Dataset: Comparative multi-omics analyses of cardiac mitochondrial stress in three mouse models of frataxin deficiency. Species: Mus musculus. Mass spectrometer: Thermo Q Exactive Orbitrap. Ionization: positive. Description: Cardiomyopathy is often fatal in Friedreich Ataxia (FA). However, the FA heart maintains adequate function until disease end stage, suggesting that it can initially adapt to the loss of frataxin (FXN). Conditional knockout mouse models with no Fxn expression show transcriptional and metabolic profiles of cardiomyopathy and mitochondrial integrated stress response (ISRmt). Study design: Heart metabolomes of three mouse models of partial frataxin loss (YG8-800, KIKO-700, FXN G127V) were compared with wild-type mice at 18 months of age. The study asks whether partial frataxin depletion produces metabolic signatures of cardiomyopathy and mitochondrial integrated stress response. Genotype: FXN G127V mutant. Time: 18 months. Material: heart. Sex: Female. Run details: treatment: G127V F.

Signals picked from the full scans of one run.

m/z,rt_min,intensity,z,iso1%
626.081,10.48,1.3e7,1,18
518.093,10.48,5.3e6,1,13
751.095,10.48,2.5e6,-,-
643.107,10.48,1.0e6,-,-
252.035,10.48,6.2e5,-,-
350.181,10.48,4.8e5,1,14
126.022,10.50,6.4e8,1,0
127.025,10.50,1.5e7,-,-
108.011,10.50,2.7e6,-,-
130.046,10.50,7.5e5,-,-
878.108,10.50,6.7e5,-,-
753.091,10.50,6.7e5,1,13
522.121,10.52,7.1e6,1,17
127.021,10.52,5.1e6,-,-
647.136,10.52,3.2e6,1,20
147.071,10.52,2.7e6,-,-
127.019,10.52,2.3e6,-,-
393.078,10.52,2.0e6,1,10
147.084,10.52,1.2e6,-,-
897.166,10.52,1.0e6,-,-
397.106,10.52,7.1e5,-,-
251.023,10.52,5.6e5,-,-
169.044,10.54,2.5e6,1,4
272.091,10.54,1.7e6,1,9
772.150,10.54,1.6e6,1,27
145.044,10.54,1.1e6,-,-
752.097,10.54,5.0e5,-,-
131.047,10.54,4.7e5,-,-
147.076,10.56,3.9e8,1,6
130.050,10.56,1.2e8,1,5
148.074,10.56,3.0e6,-,-
126.009,10.56,5.2e5,-,-
171.076,10.58,1.1e7,1,9
84.044,10.58,3.2e6,1,3
101.071,10.58,2.1e6,1,4
126.031,10.58,6.4e5,-,-
147.083,10.60,2.8e6,-,-
104.071,10.60,1.4e6,-,-
384.090,10.60,4.7e5,-,-
136.062,10.66,2.1e6,-,-
147.086,10.66,4.7e5,-,-
84.044,10.68,1.9e6,1,6
371.316,10.68,1.2e6,-,-
293.146,10.68,9.3e5,1,13
198.124,10.70,4.7e5,-,-
124.087,10.74,4.7e5,-,-
76.039,10.76,5.4e6,-,-
118.086,10.76,2.3e6,1,6
168.044,10.76,1.2e6,-,-
220.118,10.76,8.5e5,1,8
309.129,10.78,7.7e5,1,15
789.132,10.78,6.4e5,1,28
170.092,10.78,5.4e5,-,-
76.039,10.80,8.7e6,-,-
133.061,10.82,8.1e6,1,4
664.117,10.84,1.8e7,1,24
73.789,10.84,7.7e5,-,-
161.129,10.84,5.9e5,1,11
123.055,10.86,8.3e6,1,6
332.562,10.86,3.2e6,2,23
276.066,10.86,6.5e5,-,-
686.099,10.86,6.1e5,1,24
76.039,10.88,1.2e7,1,3
212.095,10.90,1.6e7,1,7
156.077,10.90,1.1e7,-,-
122.081,10.90,9.7e6,-,-
227.114,10.90,8.5e6,1,9
118.061,10.90,4.1e6,1,4
198.089,10.90,1.9e6,1,7
117.066,10.90,1.4e6,1,4
171.113,10.90,6.6e5,1,9
194.085,10.90,6.6e5,-,-
216.063,10.92,2.7e6,1,6
106.050,10.94,1.8e6,1,4
399.145,10.96,3.0e6,1,17
198.085,10.96,1.2e6,-,-
426.048,10.96,8.1e5,-,-
261.145,10.98,1.5e7,1,12
83.060,11.00,4.1e6,-,-
118.086,11.00,1.8e6,-,-
559.159,11.00,1.2e6,1,22
81.045,11.00,1.0e6,1,7
351.199,11.00,9.6e5,1,13
176.110,11.00,4.9e5,-,-
200.103,11.02,1.1e6,1,10
177.101,11.02,1.0e6,1,8
176.103,11.04,9.4e7,1,7
159.077,11.04,2.8e7,1,6
113.071,11.04,1.6e6,1,7
523.166,11.08,4.9e5,1,20
348.070,11.10,1.2e8,1,11
695.134,11.10,5.4e6,1,24
666.132,11.10,5.2e6,1,24
83.060,11.10,3.8e6,-,-
115.087,11.12,5.5e5,-,-
531.137,11.18,4.4e6,1,18
370.052,11.18,8.5e5,-,-
260.135,11.18,7.1e5,-,-
184.073,11.20,1.3e8,1,5
136.062,11.20,4.8e6,1,6
185.071,11.20,5.0e5,-,-
288.075,11.20,4.8e5,-,-
367.139,11.22,1.7e6,1,12
83.060,11.26,4.2e6,-,-
262.051,11.26,1.1e6,1,4
655.155,11.26,8.1e5,1,28
206.055,11.26,4.9e5,-,-
136.097,11.28,8.8e5,-,-
245.113,11.30,1.8e6,1,11
491.157,11.30,6.6e5,1,22
308.091,11.32,5.3e7,1,10
615.176,11.32,1.0e6,1,27
326.108,11.34,6.7e5,1,14
118.086,11.38,1.9e6,-,-
130.050,11.40,9.2e6,-,-
330.073,11.42,4.7e6,1,11
148.053,11.42,4.7e5,-,-
175.071,11.45,5.6e6,1,7
118.086,11.45,2.2e6,-,-
81.045,11.45,1.1e6,-,-
198.043,11.49,7.5e5,1,7
148.061,11.51,1.3e8,1,6
130.050,11.51,1.7e7,1,5
171.077,11.51,1.8e6,1,8
84.044,11.51,1.4e6,1,5
149.058,11.51,5.1e5,-,-
317.083,11.51,4.8e5,1,19
212.095,11.53,5.0e6,1,7
156.077,11.53,3.9e6,1,7
102.055,11.53,2.0e6,1,4
333.061,11.53,5.0e5,1,12
192.024,11.55,5.5e5,-,-
288.075,11.57,1.1e6,1,8
208.064,11.57,5.0e5,-,-
162.076,11.61,1.5e6,1,8
81.045,11.61,9.2e5,-,-
489.115,11.65,2.8e6,1,16
231.098,11.65,1.8e6,1,11
134.045,11.73,4.3e6,1,4
137.071,11.76,2.3e6,1,7
276.119,11.80,4.8e5,1,11
156.077,11.82,2.8e6,-,-
527.159,11.82,5.9e5,1,21
206.152,11.84,2.2e6,2,21
132.102,11.86,5.7e5,-,-
249.064,11.86,5.5e5,1,9
137.071,11.88,2.2e6,-,-
522.204,11.88,6.0e5,1,22
233.150,11.93,6.7e5,1,11
90.055,11.97,6.0e5,-,-
147.077,11.99,3.7e6,1,6
384.115,11.99,6.7e5,1,14
302.064,11.99,6.5e5,1,11
142.027,12.05,8.4e6,1,2
314.040,12.05,9.6e5,1,6
195.003,12.05,9.5e5,-,-
345.035,12.05,7.7e5,1,10
283.046,12.05,6.8e5,-,-
98.984,12.05,6.5e5,-,-
173.021,12.07,7.6e6,1,3
140.011,12.07,1.3e6,-,-
190.048,12.07,5.7e5,-,-
255.065,12.07,5.2e5,1,9
560.079,12.12,2.1e6,1,16
325.043,12.24,1.7e6,1,9
212.043,12.26,9.3e6,1,4
305.047,12.31,2.1e6,1,7
257.090,12.31,1.6e6,1,8
428.037,12.33,9.4e6,1,11
245.042,12.37,9.4e5,1,6
450.019,12.37,4.7e5,1,12
241.049,12.41,5.5e5,1,9
608.089,12.43,9.5e5,1,22
447.068,12.50,2.2e6,1,12
242.642,12.52,8.9e5,2,18
136.062,12.54,3.2e6,-,-
83.060,12.56,2.8e6,-,-
349.055,12.56,2.8e6,1,10
204.087,12.56,2.8e6,1,9
137.046,12.56,1.2e6,1,6
186.076,12.56,7.6e5,1,9
138.055,12.56,6.0e5,1,10
487.117,12.58,1.3e6,1,16
205.118,12.60,1.3e6,1,8
324.059,12.62,1.6e6,1,9
144.982,12.64,5.7e5,-,-
278.064,12.74,3.3e6,1,6
109.029,12.74,2.7e6,1,3
207.006,12.74,1.3e6,1,7
260.053,12.74,8.2e5,1,7
283.019,12.77,4.3e6,1,7
225.016,12.79,8.8e5,-,-
503.057,12.83,7.9e5,1,14
291.130,12.83,5.3e5,1,12
243.027,12.85,8.0e6,1,6
543.049,12.85,1.1e6,1,14
261.037,12.87,8.6e6,1,7
521.067,12.87,2.1e6,1,14
175.144,12.87,2.0e6,1,8
140.011,12.87,4.9e5,-,-
132.077,12.89,5.1e6,-,-
83.060,12.89,2.7e6,-,-
118.086,12.89,2.3e6,1,6
268.104,12.89,7.3e5,1,11
132.077,13.15,4.6e6,-,-
136.062,13.15,2.7e6,-,-
203.150,13.19,3.6e6,1,9
132.077,13.25,4.7e6,-,-
147.077,13.25,1.1e6,-,-
301.152,13.25,5.6e5,1,10
136.062,13.28,2.9e6,-,-
364.065,13.32,4.0e6,1,10
171.149,13.34,1.5e6,-,-
624.096,13.34,6.7e5,1,16
152.057,13.34,5.8e5,1,6
83.060,13.38,2.8e6,-,-
781.097,13.40,7.1e5,1,22
278.064,13.42,1.4e7,1,6
261.037,13.42,1.1e7,1,6
243.027,13.42,7.2e6,1,7
225.016,13.42,7.2e6,1,7
521.067,13.42,6.8e6,1,14
127.039,13.42,4.7e6,1,7
123.055,13.42,3.5e6,-,-
283.019,13.42,2.6e6,1,7
207.005,13.42,2.2e6,1,6
171.149,13.42,1.7e6,-,-
140.011,13.42,1.4e6,1,3
284.053,13.42,1.1e6,1,7
543.049,13.42,1.0e6,1,15
98.984,13.42,9.1e5,-,-
260.053,13.42,7.0e5,1,11
266.042,13.42,6.6e5,1,10
389.096,13.42,4.8e5,1,14
83.060,13.44,2.8e6,-,-
130.159,13.44,7.6e5,-,-
132.077,13.59,4.2e6,-,-
118.086,13.59,2.1e6,-,-
508.004,13.63,1.2e6,-,-
179.129,13.72,1.2e6,2,19
357.250,13.74,4.2e6,1,18
189.160,13.83,9.0e6,1,9
613.160,13.85,3.3e6,1,25
83.060,13.85,2.5e6,-,-
112.087,13.85,6.1e5,1,7
635.142,13.85,4.9e5,1,25
83.060,13.91,2.2e6,-,-
132.077,13.98,3.5e6,-,-
181.029,14.02,1.1e6,-,-
136.062,14.05,2.4e6,-,-
122.081,14.16,3.8e6,-,-
132.077,14.16,3.6e6,-,-
136.062,14.16,2.5e6,-,-
667.084,14.22,2.1e6,-,-
191.139,14.27,2.0e6,1,9
136.062,14.31,2.5e6,-,-
291.082,14.33,5.5e5,1,12
123.055,14.44,3.1e6,-,-
132.077,14.44,3.0e6,-,-
136.062,14.44,2.4e6,-,-
368.041,14.51,2.8e6,1,9
390.023,14.51,5.3e5,1,10
118.086,14.57,2.2e6,-,-
338.031,14.57,1.4e6,1,7
161.129,14.59,1.0e6,-,-
136.062,14.62,2.3e6,-,-
161.129,14.82,2.7e6,1,7
123.055,14.86,3.0e6,-,-
122.081,14.99,3.7e6,-,-
236.998,15.01,5.3e5,-,-
246.181,15.08,8.2e6,1,11
136.062,15.08,2.2e6,-,-
123.055,15.25,3.0e6,-,-
464.082,15.32,7.3e5,1,14
123.055,15.39,2.8e6,-,-
122.081,15.48,3.0e6,-,-
136.062,15.50,2.1e6,-,-
136.062,15.79,2.1e6,-,-
147.113,15.81,1.0e7,1,0
123.055,15.81,3.0e6,-,-
130.086,15.81,2.0e6,1,7
148.116,15.81,6.6e5,-,-
175.119,15.97,1.9e6,-,-
175.119,16.30,1.4e7,1,7
197.101,16.30,5.8e5,1,6
83.060,16.32,1.9e6,-,-
88.112,16.43,7.1e5,-,-
181.029,16.55,1.3e6,-,-
122.081,16.57,2.5e6,-,-
102.128,16.57,7.5e5,1,7
123.055,16.59,3.0e6,-,-
123.055,16.84,2.9e6,-,-
123.055,16.97,2.9e6,-,-
123.055,17.04,2.9e6,-,-
83.060,17.22,1.3e6,-,-
114.091,17.29,1.0e6,-,-
171.149,17.40,1.4e6,-,-
163.133,17.40,7.4e5,-,-
128.954,17.49,5.3e5,-,-
